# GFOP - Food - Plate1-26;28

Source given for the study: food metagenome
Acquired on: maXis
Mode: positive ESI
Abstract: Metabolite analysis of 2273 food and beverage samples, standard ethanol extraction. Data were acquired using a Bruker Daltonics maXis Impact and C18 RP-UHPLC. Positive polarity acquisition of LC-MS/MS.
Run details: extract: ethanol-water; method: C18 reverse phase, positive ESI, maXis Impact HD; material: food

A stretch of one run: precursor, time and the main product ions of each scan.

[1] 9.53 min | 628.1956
strong (>30%): 223.0620 285.0093 299.0598 355.0693 356.0706
medium (5-30%): 225.0417 266.9971 281.0498 286.0089 300.0621 357.0662 359.0283 371.1001 429.0915

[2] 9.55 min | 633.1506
strong (>30%): 633.1498
medium (5-30%): 223.0628 225.0538 285.0087 299.0614 300.0612 301.0599 355.0680 356.0699 357.0690
weak (<5%): 224.0602 358.0634 359.0335 373.0989

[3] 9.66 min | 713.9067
strong (>30%): 575.5035
medium (5-30%): 264.2679 576.5077
weak (<5%): 123.1161 239.2372 263.2334 265.2682 282.2756 306.2769 313.2724 337.2738 577.5076

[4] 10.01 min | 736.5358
strong (>30%): 184.0720 736.5345
medium (5-30%): 734.5735
weak (<5%): 185.0756

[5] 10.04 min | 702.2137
strong (>30%): 184.0710 223.0623 299.0614 355.0700 356.0694 359.0284
medium (5-30%): 225.0435 285.0085 297.0814 357.0659 360.0281 371.1010 373.0827 429.0886

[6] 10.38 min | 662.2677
strong (>30%): 493.3490
medium (5-30%): 127.1039 184.0723 327.2486 328.2571 349.2344 494.3544 495.3584 521.4551 522.4588 659.5204 660.5238
weak (<5%): 350.2373

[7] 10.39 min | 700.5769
strong (>30%): 184.0720 264.2682
medium (5-30%): 252.2690 265.2680 282.2782 502.5024 520.5082 521.5122 559.4677 603.5273 605.5522 682.5678
weak (<5%): 185.0752 601.5154

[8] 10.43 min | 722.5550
strong (>30%): 722.5551
weak (<5%): 184.0699

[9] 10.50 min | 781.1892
strong (>30%): 184.0730 781.1865
medium (5-30%): 223.0640 225.0583 299.0612 301.0546 355.0687 356.0707 357.0648 359.0240 360.0273 361.0238 371.1014 373.0957

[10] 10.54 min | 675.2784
strong (>30%): 184.0723 507.3657 508.3654
medium (5-30%): 185.0742 195.0893 327.2564 341.2619 363.2500 575.5069 673.4968

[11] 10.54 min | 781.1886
strong (>30%): 184.0715
medium (5-30%): 124.9993 781.1904
weak (<5%): 185.0790 357.0664

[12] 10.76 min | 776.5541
strong (>30%): 327.2519 355.2837
medium (5-30%): 127.1109 155.1427 184.0723 328.2557 356.2879
weak (<5%): 109.1008 357.2880

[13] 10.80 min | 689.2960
strong (>30%): 521.3812
medium (5-30%): 127.1104 327.2498 349.2343 355.2873 377.2683 522.3881 523.3814 547.4725 686.5292
weak (<5%): 356.2891 685.5425

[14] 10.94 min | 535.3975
strong (>30%): 535.3952
medium (5-30%): 127.1105 141.1261 155.1448 281.2972 282.2773 341.2715 355.2855 363.2518 369.3020 370.3063 377.2610 391.2819
weak (<5%): 356.2903

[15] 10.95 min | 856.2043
strong (>30%): 856.2078
medium (5-30%): 283.0233 299.0623 300.0626 301.0573 355.0691 356.0714 357.0677 358.0674 359.0282 360.0286 361.0261 372.1033 373.1001

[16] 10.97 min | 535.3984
strong (>30%): 282.2792 369.2994 535.3969
medium (5-30%): 127.1105 141.1250 155.1403 283.2814 299.3044 336.8040 341.2663 342.2702 355.2838 370.3083 391.2817

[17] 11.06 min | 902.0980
strong (>30%): 902.0988
medium (5-30%): 603.5117 899.6210

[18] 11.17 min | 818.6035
strong (>30%): 355.2833 383.3156
medium (5-30%): 127.1118 155.1417 156.1462 356.2885 384.3162
weak (<5%): 385.3227

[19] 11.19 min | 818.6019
strong (>30%): 355.2843 383.3149
medium (5-30%): 127.1122 155.1424 356.2902 384.3201
weak (<5%): 156.1455 357.2934 549.4191

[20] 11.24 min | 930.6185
strong (>30%): 930.6210
medium (5-30%): 577.5215 603.5342 928.6563
weak (<5%): 604.5448

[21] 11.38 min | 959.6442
strong (>30%): 959.6415
medium (5-30%): 87.0438 603.5331 604.5378 956.6886
weak (<5%): 157.1156 591.3635 605.5407 765.4931 907.7665 957.6848

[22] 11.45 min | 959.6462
strong (>30%): 959.6432
medium (5-30%): 603.5366 604.5455 605.5494 707.4681 956.6885 957.6536
weak (<5%): 417.2448 823.5378

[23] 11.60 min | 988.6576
strong (>30%): 988.6613
medium (5-30%): 87.0445 986.6937
weak (<5%): 649.4075 679.4550 707.4583

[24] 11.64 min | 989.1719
strong (>30%): 989.1630
weak (<5%): 987.1844

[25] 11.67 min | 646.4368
strong (>30%): 577.4464 578.4529
medium (5-30%): 383.3148 384.3168 405.2983 579.4422
weak (<5%): 155.1427 406.3018

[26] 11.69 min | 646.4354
strong (>30%): 577.4438 578.4498
medium (5-30%): 155.1434 383.3117 405.2971 406.2985 579.4531
weak (<5%): 384.3204

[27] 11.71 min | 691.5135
strong (>30%): 691.5154
medium (5-30%): 337.2316 355.2864 365.2629 519.3659 547.3935 548.3970
weak (<5%): 520.3624 689.5419 689.5939

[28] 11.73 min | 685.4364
strong (>30%): 685.4362

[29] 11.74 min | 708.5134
strong (>30%): 495.2664 551.3289 552.3323 607.3912 608.3960 663.4544 664.4592
medium (5-30%): 439.1989 496.2697 609.3906 665.4604
weak (<5%): 497.2686 551.2563 553.3335

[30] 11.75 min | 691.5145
strong (>30%): 688.4489 691.5152
medium (5-30%): 337.2349 519.3658 520.3669 547.3931 687.4374 689.4514
weak (<5%): 309.2001 353.2666 365.2657 366.2715 383.3186 548.3978

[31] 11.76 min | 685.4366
strong (>30%): 685.4366

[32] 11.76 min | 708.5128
strong (>30%): 495.2657 551.3288 552.3324 607.3912 608.3953 663.4547 664.4581
medium (5-30%): 439.2018 496.2691 553.3364 609.3990 665.4616
weak (<5%): 440.2068 497.2721

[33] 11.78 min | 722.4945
strong (>30%): 685.4366 686.4398
medium (5-30%): 495.2661 551.3287 607.3914 663.4548
weak (<5%): 552.3325 608.3958 664.4592

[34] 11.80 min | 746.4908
strong (>30%): 495.2691 496.2680 551.3295 552.3325 607.3933 608.3932 663.4554 664.4570
medium (5-30%): 84.0457 439.1990 609.3977 665.4673 685.4378 686.4437

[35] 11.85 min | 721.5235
strong (>30%): 685.4360
medium (5-30%): 495.2647 551.3284 552.3303 577.4058 607.3922 608.3876 663.4573 664.4532 686.4402 721.5242
weak (<5%): 127.1137 327.2541 496.2721

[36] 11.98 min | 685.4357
strong (>30%): 685.4385
medium (5-30%): 615.4970 616.5064
weak (<5%): 683.4393

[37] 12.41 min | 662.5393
strong (>30%): 383.3175 551.5037 662.5403
medium (5-30%): 355.2754 405.3004 573.4857

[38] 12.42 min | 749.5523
strong (>30%): 749.5546
medium (5-30%): 355.2828 577.4097 578.4158 605.4423 606.4399
weak (<5%): 127.1062 128.1154 356.2926

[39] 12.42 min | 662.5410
strong (>30%): 383.3137 662.5439
medium (5-30%): 239.2372 384.3183 405.2945 551.5013 552.5284 573.4886

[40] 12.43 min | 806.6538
strong (>30%): 806.6487
weak (<5%): 804.5983

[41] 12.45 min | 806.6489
strong (>30%): 806.6508
weak (<5%): 805.5994

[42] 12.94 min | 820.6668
strong (>30%): 820.6669
weak (<5%): 820.5229

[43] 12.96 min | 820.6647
strong (>30%): 820.6639
